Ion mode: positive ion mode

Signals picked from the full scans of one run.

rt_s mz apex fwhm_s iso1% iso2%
1036 778.712 1.2e1 3 - -
1037 522.499 4.4e1 5 - -
1037 617.590 4.1e1 6 - -
1037 651.665 3.6e1 4 - -
1037 555.579 1.8e1 5 - -
1037 355.287 1.6e1 8 - -
1037 473.375 1.6e1 8 - -
1037 590.574 6.1e1 5 - -
1037 593.567 4.4e1 4 - -
1037 700.681 3.4e1 4 - -
1037 413.277 2.9e1 11 - -
1037 498.508 2.8e1 11 - -
1037 532.489 2.8e1 5 - -
1037 511.497 2.3e1 14 - -
1038 591.568 6.1e1 4 - -
1038 539.529 3.8e1 5 - -
1038 520.481 2.4e1 5 - -
1038 102.095 2.3e1 6 - -
1038 406.323 2.0e1 4 - -
1038 577.555 4.7e1 4 - -
1038 487.384 4.2e1 4 - -
1038 523.504 3.2e1 11 - -
1038 641.576 3.1e1 7 - -
1038 443.338 2.7e1 7 - -
1038 519.470 2.5e1 5 - -
1038 503.440 1.7e1 4 - -
1039 690.677 5.3e1 4 - -
1039 568.577 5.0e1 3 - -
1039 536.525 4.7e1 11 - -
1039 628.572 3.9e1 5 - -
1039 585.519 3.5e1 7 - -
1039 535.514 3.3e1 8 - -
1039 533.479 3.3e1 6 - -
1039 559.493 3.0e1 6 - -
1039 744.727 2.4e1 6 - -
1039 129.987 2.2e1 3 - -
1039 554.565 5.7e1 9 39 -
1039 601.546 3.9e1 7 - -
1039 490.432 1.4e1 2 - -
1039 452.413 1.3e1 4 - -
1040 540.546 6.1e1 6 - -
1040 581.587 5.7e1 4 - -
1040 674.654 4.8e1 6 - -
1040 182.194 4.5e1 31 - -
1040 526.538 3.9e1 9 39 -
1040 722.696 2.3e1 5 - -
1040 731.720 2.2e1 4 - -
1040 158.973 2.0e1 4 - -
1040 635.620 4.8e1 4 - -
1040 586.536 2.7e1 3 - -
1041 670.638 3.6e1 2 - -
1041 710.676 2.7e1 4 - -
1041 639.670 2.6e1 6 - -
1041 570.482 2.6e1 6 - -
1041 1077.904 1.5e1 4 - -
1041 745.748 1.2e1 5 - -
1041 605.572 6.1e1 8 - -
1041 623.610 5.5e1 5 - -
1041 607.604 4.9e1 7 - -
1041 656.619 3.8e1 4 - -
1041 637.630 3.2e1 3 - -
1041 482.476 2.0e1 5 - -
1041 1078.888 1.1e1 3 - -
1041 1143.989 1.1e1 5 - -
1042 593.581 5.2e1 3 - -
1042 575.540 3.8e1 11 - -
1042 597.614 2.8e1 11 - -
1042 712.654 2.3e1 6 - -
1042 501.420 1.6e1 5 - -
1042 1056.893 1.2e1 6 - -
1042 510.507 3.3e1 9 - -
1042 544.491 2.3e1 10 - -
1042 304.983 1.2e1 4 - -
1043 610.629 6.0e1 5 - -
1043 582.597 6.0e1 4 - -
1043 607.594 5.3e1 13 - -
1043 660.633 5.1e1 6 - -
1043 601.554 3.9e1 5 - -
1043 587.533 3.4e1 6 - -
1043 557.480 2.6e1 5 - -
1043 517.444 2.4e1 5 - -
1043 102.090 2.0e1 7 - -
1043 579.562 4.9e1 11 - -
1043 704.693 4.0e1 4 - -
1043 572.515 2.8e1 8 - -
1043 719.723 2.6e1 9 - -
1043 102.086 1.8e1 5 - -
1043 393.308 1.7e1 2 - -
1043 124.090 1.2e1 2 - -
1044 352.362 5.2e1 3 - -
1044 688.666 5.0e1 4 - -
1044 561.517 3.8e1 10 - -
1044 657.618 3.2e1 5 - -
1044 627.567 3.0e1 7 - -
1044 495.471 2.8e1 8 - -
1044 519.464 2.7e1 6 - -
1044 558.508 2.3e1 6 - -
1044 479.444 1.7e1 4 - -
1044 513.427 1.6e1 6 - -
1044 654.629 3.8e1 7 - -
1044 525.525 3.5e1 2 - -
1044 611.637 3.3e1 8 - -
1044 339.349 2.9e1 8 - -
1044 726.677 2.8e1 5 - -
1044 1055.898 1.5e1 5 - -
1044 359.245 1.1e1 6 - -
1045 630.585 5.2e1 15 - -
1045 666.673 4.6e1 7 - -
1045 692.718 4.4e1 6 - -
1045 601.539 4.1e1 7 - -
1045 617.578 3.7e1 4 - -
1045 678.678 5.9e1 11 - -
1045 674.650 5.7e1 6 - -
1045 540.554 5.5e1 13 - -
1045 603.564 4.4e1 18 - -
1045 672.646 4.3e1 6 - -
1045 524.522 4.0e1 7 - -
1045 750.767 1.5e1 5 - -
1045 764.539 1.3e1 4 - -
1045 713.671 1.3e1 4 - -
1046 637.642 4.5e1 7 - -
1046 146.985 4.3e1 10 - -
1046 595.604 4.0e1 3 - -
1046 443.340 2.4e1 8 - -
1046 717.704 2.3e1 3 - -
1046 762.755 1.7e1 6 - -
1046 480.452 1.5e1 5 - -
1046 658.630 5.9e1 6 - -
1046 603.555 4.7e1 6 - -
1046 553.553 4.3e1 3 - -
1046 510.496 3.7e1 7 - -
1046 702.679 3.5e1 4 - -
1046 698.652 3.1e1 4 - -
1046 545.490 2.6e1 3 - -
1047 591.574 5.0e1 6 - -
1047 536.524 4.8e1 4 - -
1047 546.504 3.3e1 3 - -
1047 679.681 2.8e1 5 - -
1047 1142.981 1.3e1 4 - -
1047 652.653 5.3e1 4 - -
1047 102.132 5.1e1 3 - -
1047 690.686 3.9e1 5 - -
1047 574.524 3.7e1 5 - -
1047 659.622 3.3e1 5 - -
1047 508.493 3.3e1 6 - -
1047 454.457 1.3e1 2 - -
1047 1078.878 1.2e1 4 - -
1048 593.583 5.9e1 3 - -
1048 567.565 4.4e1 18 - -
1048 581.582 4.4e1 5 - -
1048 718.707 4.1e1 9 - -
1048 537.523 3.3e1 9 - -
1048 507.461 2.5e1 5 - -
1048 709.639 1.2e1 5 - -
1048 602.566 5.2e1 10 - -
1048 595.596 5.1e1 11 - -
1048 548.518 4.6e1 20 - -
1048 573.518 4.1e1 6 - -
1048 413.277 3.1e1 13 - -
1048 112.093 2.2e1 3 - -
1048 171.156 1.5e1 6 - -
1048 501.409 1.4e1 7 - -
1048 124.087 1.1e1 4 - -
1049 660.642 5.9e1 7 - -
1049 534.513 4.4e1 3 - -
1049 537.512 4.2e1 7 - -
1049 628.571 3.7e1 4 - -
1049 629.589 3.0e1 4 - -
1049 558.489 2.4e1 4 - -
1049 494.465 2.3e1 9 - -
1049 477.412 1.3e1 5 - -
1049 677.657 3.9e1 6 - -
1049 533.472 3.3e1 7 - -
1049 496.502 2.7e1 6 - -
1049 391.290 2.5e1 6 - -
1049 129.991 2.5e1 5 - -
1049 679.704 2.4e1 4 - -
1049 543.473 2.3e1 3 - -
1049 810.775 9.1e0 3 - -
1050 638.665 5.8e1 5 - -
1050 158.966 3.3e1 9 - -
1050 500.514 1.5e1 5 - -
1050 621.609 5.1e1 19 - -
1050 617.570 3.9e1 4 - -
1050 521.488 2.5e1 5 - -
1050 683.631 2.4e1 10 - -
1050 506.477 2.4e1 9 - -
1051 652.660 5.2e1 8 - -
1051 680.673 4.7e1 5 - -
1051 536.521 4.5e1 11 - -
1051 688.675 4.4e1 5 - -
1051 565.539 3.6e1 5 - -
1051 136.025 2.4e1 15 - -
1051 112.088 1.8e1 8 - -
1051 695.635 1.7e1 4 - -
1051 478.444 1.6e1 9 - -
1051 641.580 3.9e1 6 - -
1051 670.624 3.8e1 7 - -
1051 691.677 2.7e1 6 - -
1051 558.512 2.4e1 4 - -
1051 506.465 2.4e1 10 - -
1051 491.438 2.3e1 6 - -
1051 489.421 1.6e1 5 - -
1052 686.654 3.8e1 3 - -
1052 581.580 3.7e1 4 - -
1052 665.659 3.0e1 7 - -
1052 557.470 2.8e1 4 - -
1052 545.483 2.4e1 3 - -
1052 492.462 2.1e1 8 - -
1052 503.430 1.9e1 4 - -
1052 576.544 5.9e1 21 - -
1052 534.502 4.1e1 5 - -
1052 700.676 3.3e1 7 - -
1053 649.659 3.9e1 4 - -
1053 273.170 3.8e1 12 - -
1053 520.483 3.6e1 4 - -
1053 601.551 3.5e1 6 - -
1053 509.490 2.6e1 4 - -
1053 760.754 1.8e1 4 - -
1053 743.706 1.7e1 5 - -
1053 528.560 1.4e1 5 - -
1053 467.432 1.1e1 6 - -
1053 579.566 5.4e1 6 - -
1053 560.512 3.9e1 3 - -
1053 173.081 1.0e1 5 - -
1054 607.606 5.5e1 10 - -
1054 623.627 4.9e1 8 - -
1054 617.581 4.1e1 3 - -
1054 547.496 3.2e1 4 - -
1054 1143.986 1.3e1 4 - -
1054 182.192 4.3e1 5 - -
1054 619.582 3.7e1 9 - -
1054 586.532 3.2e1 5 - -
1054 569.593 2.6e1 4 - -
1054 542.573 2.5e1 5 - -
1054 489.429 1.5e1 4 - -
1054 513.520 1.3e1 8 - -
1055 128.149 5.5e1 3 - -
1055 638.650 4.8e1 8 - -
1055 663.672 3.2e1 3 - -
1055 526.527 3.2e1 5 - -
1055 659.625 2.8e1 7 - -
1055 738.668 1.9e1 4 - -
1055 467.432 1.1e1 6 - -
1055 147.935 1.0e1 3 - -
1055 524.516 4.5e1 13 54 -
1055 599.535 3.7e1 9 - -
1055 745.716 2.0e1 7 - -
1056 632.612 5.5e1 3 - -
1056 783.195 3.4e1 3 - -
1056 326.885 2.6e1 3 - -
1056 639.553 2.0e1 5 - -
1056 443.332 1.5e1 4 - -
1056 463.395 1.3e1 11 - -
1056 678.684 5.6e1 7 49 -
1056 563.531 4.8e1 26 - -
1056 530.849 2.0e1 8 - -
1056 504.458 1.9e1 6 - -
1056 481.455 1.6e1 3 - -
1057 682.662 3.2e1 6 - -
1057 681.713 2.8e1 3 - -
1057 757.719 1.7e1 3 - -
1057 595.493 1.7e1 4 - -
1057 447.903 1.4e1 6 - -
1057 265.969 6.0e1 10 - -
1057 362.933 5.0e1 7 - -
1057 550.539 4.5e1 4 - -
1057 628.569 4.5e1 5 - -
1057 141.139 3.7e1 4 - -
1057 634.871 2.5e1 3 - -
1057 505.436 2.4e1 4 - -
1058 265.967 5.4e1 5 - -
1058 616.577 5.4e1 5 - -
1058 589.549 4.9e1 7 - -
1058 688.676 4.6e1 3 - -
1058 675.646 3.6e1 9 - -
1058 740.696 2.3e1 6 - -
1058 498.506 2.0e1 4 - -
1058 1142.984 1.9e1 9 - -
1058 670.629 3.8e1 4 - -
1058 656.611 3.7e1 4 - -
1058 526.541 3.6e1 6 - -
1058 623.641 3.6e1 6 - -
1058 566.895 3.3e1 7 - -
1058 531.448 2.9e1 6 - -
1058 769.734 1.6e1 3 - -
1058 500.511 1.4e1 4 - -
1059 605.576 5.9e1 13 - -
1059 617.570 5.5e1 12 - -
1059 684.644 3.2e1 5 - -
1059 469.930 2.8e1 4 - -
1059 538.532 5.3e1 15 - -
1059 702.671 4.2e1 3 - -
1059 586.542 4.1e1 2 - -
1059 521.476 3.1e1 4 - -
1059 1078.888 1.7e1 5 - -
1060 609.606 5.5e1 6 - -
1060 647.628 4.7e1 9 - -
1060 553.553 4.6e1 5 - -
1060 657.607 3.5e1 11 - -
1060 655.595 3.2e1 8 - -
1060 512.518 3.1e1 6 - -
1060 401.942 2.1e1 8 - -
1060 1100.940 1.6e1 5 - -
1060 541.570 1.6e1 7 - -
1060 576.554 6.0e1 15 - -
1060 430.926 6.0e1 2 - -
1060 550.535 5.5e1 8 - -
1060 575.530 5.0e1 14 - -
1060 136.027 2.3e1 9 - -
1060 742.718 2.2e1 9 - -
1060 326.881 2.2e1 6 - -
1061 582.600 6.1e1 6 - -
1061 674.664 5.2e1 3 - -
1061 585.519 4.7e1 10 - -
1061 685.637 2.6e1 6 - -
1061 558.506 2.5e1 5 - -
1061 621.604 5.6e1 5 - -
1061 631.597 4.6e1 9 - -
1061 532.480 3.1e1 9 - -
1061 1077.862 2.5e1 7 - -
1062 688.656 5.5e1 5 - -
1062 574.535 4.3e1 14 - -
1062 520.481 3.4e1 6 - -
1062 171.186 2.5e1 2 - -
1062 556.597 2.3e1 5 - -
1062 555.577 2.2e1 4 - -
1062 495.462 2.0e1 3 - -
1062 760.734 1.7e1 5 - -
1062 406.342 1.6e1 11 - -
1062 601.538 4.1e1 7 - -
1062 534.499 3.8e1 7 - -
1062 547.504 3.5e1 7 - -
1062 609.469 3.4e1 5 - -
1062 543.460 2.8e1 5 - -
1062 528.536 2.6e1 4 - -
1063 609.615 6.1e1 5 - -
1063 593.589 5.9e1 8 - -
1063 577.543 5.0e1 6 - -
1063 549.517 4.7e1 25 - -
1063 273.176 3.8e1 3 - -
1063 524.525 3.8e1 4 - -
1063 571.498 3.4e1 6 - -
1063 613.548 3.2e1 6 - -
1063 675.675 2.7e1 4 - -
1063 514.537 1.8e1 5 - -
1063 102.127 1.8e1 6 - -
1063 500.521 1.7e1 5 - -
1063 102.089 1.1e1 7 - -
1063 563.525 5.6e1 5 - -
1063 562.538 5.6e1 12 - -
1063 637.644 5.1e1 5 - -
1063 567.570 3.9e1 7 - -
1063 641.592 3.0e1 9 - -
1063 523.499 2.8e1 6 - -
1063 570.595 2.7e1 4 - -
1063 557.476 2.5e1 8 - -
1063 583.604 2.4e1 3 - -
1063 129.988 2.3e1 3 - -
1063 1086.928 1.8e1 3 - -
1063 243.950 1.1e1 6 - -
1064 666.676 5.8e1 3 - -
1064 552.559 5.5e1 8 - -
1064 579.563 5.2e1 14 - -
1064 522.512 4.2e1 4 - -
1064 686.657 3.7e1 7 - -
1064 673.632 2.8e1 5 - -
1064 498.508 2.4e1 6 - -
1064 487.387 1.7e1 6 - -
1064 723.655 1.6e1 4 - -
1064 449.382 1.0e1 6 - -
1064 538.540 5.9e1 6 - -
1064 560.523 4.5e1 9 - -
1064 670.615 3.8e1 5 - -
1064 537.505 3.7e1 4 - -
1064 627.568 3.6e1 6 - -
1064 521.483 3.0e1 5 - -
1064 714.704 2.9e1 6 - -
1064 759.743 1.4e1 5 - -
1064 822.727 1.2e1 4 - -
1064 499.394 1.1e1 5 - -
1064 331.217 1.0e1 4 - -
1065 602.563 6.0e1 11 - -
1065 615.555 4.8e1 5 - -
1065 614.552 4.4e1 4 - -
1065 510.502 3.5e1 5 - -
1065 683.631 2.3e1 3 - -
1065 526.419 1.5e1 5 - -
1065 173.202 1.0e1 4 - -
1065 456.458 1.0e1 5 - -
1065 650.664 6.0e1 7 - -
1065 554.568 5.5e1 6 - -
1065 595.601 5.4e1 5 - -
1065 540.557 4.3e1 3 - -
1065 599.534 3.7e1 3 - -
1065 718.721 3.7e1 6 - -
1065 656.603 3.6e1 4 - -
1065 684.638 3.6e1 6 - -
1065 533.486 3.2e1 11 - -
1065 698.661 2.6e1 3 - -
